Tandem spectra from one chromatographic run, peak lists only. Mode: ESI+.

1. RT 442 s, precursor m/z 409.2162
-----
(167.069,149)
(169.026,64)
(189.132,69)
(194.114,77)
(195.094,71)
(196.146,58)
(207.068,73)
(207.139,71)
(211.096,101)
(224.104,58)
(225.109,56)
(236.080,56)
(247.077,60)
(311.144,121)
(313.200,79)
(328.955,61)
(377.034,60)
(380.105,64)
(386.848,66)
(389.269,68)
(407.276,922)
(409.212,999)
-----

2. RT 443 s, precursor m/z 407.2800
-----
(94.886,30)
(155.014,33)
(167.065,46)
(196.068,34)
(205.079,31)
(209.114,48)
(213.146,37)
(216.021,32)
(218.123,33)
(225.187,36)
(235.985,33)
(261.227,33)
(298.185,30)
(307.219,37)
(308.239,35)
(326.936,30)
(337.196,39)
(361.227,31)
(363.252,40)
(405.246,46)
(405.318,74)
(407.277,999)
-----

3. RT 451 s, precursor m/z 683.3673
-----
(223.092,28)
(237.113,52)
(251.123,40)
(255.122,68)
(301.144,19)
(337.161,51)
(338.156,26)
(341.154,27)
(351.178,58)
(352.181,25)
(355.169,35)
(365.192,35)
(366.189,25)
(451.231,55)
(455.222,37)
(465.241,47)
(469.238,22)
(475.266,21)
(565.304,25)
(566.275,18)
(681.420,20)
(683.361,999)
-----

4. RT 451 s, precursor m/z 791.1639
-----
(181.050,55)
(208.914,62)
(209.043,52)
(269.139,59)
(270.983,53)
(282.154,52)
(290.109,61)
(295.193,59)
(309.145,65)
(342.075,51)
(403.241,55)
(406.220,65)
(421.243,51)
(432.924,51)
(449.846,57)
(530.170,56)
(548.292,53)
(551.970,60)
(646.327,55)
(728.919,59)
(789.405,55)
(791.155,999)
-----

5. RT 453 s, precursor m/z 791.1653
-----
(139.991,15)
(193.047,13)
(206.060,16)
(249.039,15)
(277.141,14)
(280.058,15)
(293.120,13)
(302.085,15)
(341.217,14)
(355.121,19)
(389.298,14)
(391.048,17)
(404.059,37)
(408.774,14)
(413.075,14)
(673.179,18)
(718.205,13)
(721.474,22)
(788.151,25)
(788.648,20)
(789.165,13)
(791.157,999)
-----

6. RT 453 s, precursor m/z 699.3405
-----
(111.022,99)
(128.061,90)
(226.956,99)
(267.196,104)
(297.144,88)
(331.156,93)
(371.179,106)
(413.087,97)
(417.118,102)
(433.255,90)
(437.307,97)
(445.033,93)
(447.215,97)
(453.084,93)
(470.288,113)
(485.222,99)
(507.777,88)
(514.070,111)
(537.296,102)
(541.313,93)
(576.189,93)
(699.337,999)
-----

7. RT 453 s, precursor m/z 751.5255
-----
(125.054,294)
(237.078,275)
(237.113,269)
(241.079,275)
(255.117,287)
(273.140,287)
(295.130,300)
(298.133,294)
(323.140,906)
(337.159,406)
(351.180,999)
(355.172,481)
(427.186,424)
(427.219,306)
(523.273,275)
(527.243,424)
(537.262,337)
(541.264,674)
(637.319,306)
(683.365,743)
(684.360,493)
(685.380,512)
-----

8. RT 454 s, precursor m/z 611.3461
-----
(137.060,36)
(167.104,25)
(183.072,33)
(201.097,24)
(207.134,29)
(247.174,31)
(248.070,24)
(251.125,39)
(256.129,28)
(263.183,34)
(269.133,119)
(269.174,26)
(275.170,26)
(277.145,26)
(365.189,114)
(381.165,24)
(383.202,53)
(403.254,25)
(423.251,27)
(604.624,27)
(609.327,54)
(611.340,999)
-----

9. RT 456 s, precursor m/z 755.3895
-----
(189.125,24)
(207.077,23)
(237.111,61)
(241.106,31)
(297.142,25)
(323.145,121)
(337.163,68)
(341.157,49)
(367.235,29)
(371.214,28)
(376.252,33)
(423.204,77)
(437.218,60)
(438.217,67)
(441.204,37)
(537.264,44)
(539.177,24)
(542.249,29)
(637.310,31)
(751.515,28)
(752.518,39)
(755.383,999)
-----

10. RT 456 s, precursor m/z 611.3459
-----
(155.068,142)
(158.965,70)
(251.127,287)
(253.130,79)
(269.136,144)
(270.142,76)
(281.132,72)
(329.251,70)
(365.202,239)
(366.197,89)
(381.125,77)
(383.207,129)
(392.073,72)
(410.891,72)
(479.253,125)
(480.259,93)
(483.231,77)
(497.273,103)
(531.278,79)
(597.467,72)
(609.327,101)
(611.339,999)
-----

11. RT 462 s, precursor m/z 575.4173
-----
(153.053,59)
(181.090,76)
(187.878,69)
(195.060,59)
(213.102,60)
(217.081,69)
(223.066,68)
(226.947,72)
(234.112,89)
(235.139,65)
(275.173,65)
(288.964,86)
(297.172,71)
(335.196,79)
(442.358,68)
(446.108,62)
(460.819,62)
(519.328,60)
(527.981,76)
(556.951,77)
(573.341,83)
(575.410,999)
-----

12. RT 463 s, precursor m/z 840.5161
-----
(168.065,65)
(173.123,65)
(226.950,132)
(292.089,70)
(352.232,65)
(387.236,66)
(401.205,65)
(424.193,69)
(430.909,85)
(441.212,63)
(509.868,77)
(546.024,65)
(566.887,77)
(721.466,88)
(722.473,69)
(750.800,70)
(798.405,72)
(814.224,75)
(827.413,63)
(836.299,63)
(838.446,63)
(840.508,999)
-----

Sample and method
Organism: Cyanobacteria
Mass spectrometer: maXis
Preparation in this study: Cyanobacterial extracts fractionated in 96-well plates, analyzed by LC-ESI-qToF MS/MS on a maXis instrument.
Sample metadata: method: LC-ESI-qToF MS/MS, maXis
Dataset: Cyanobacteria
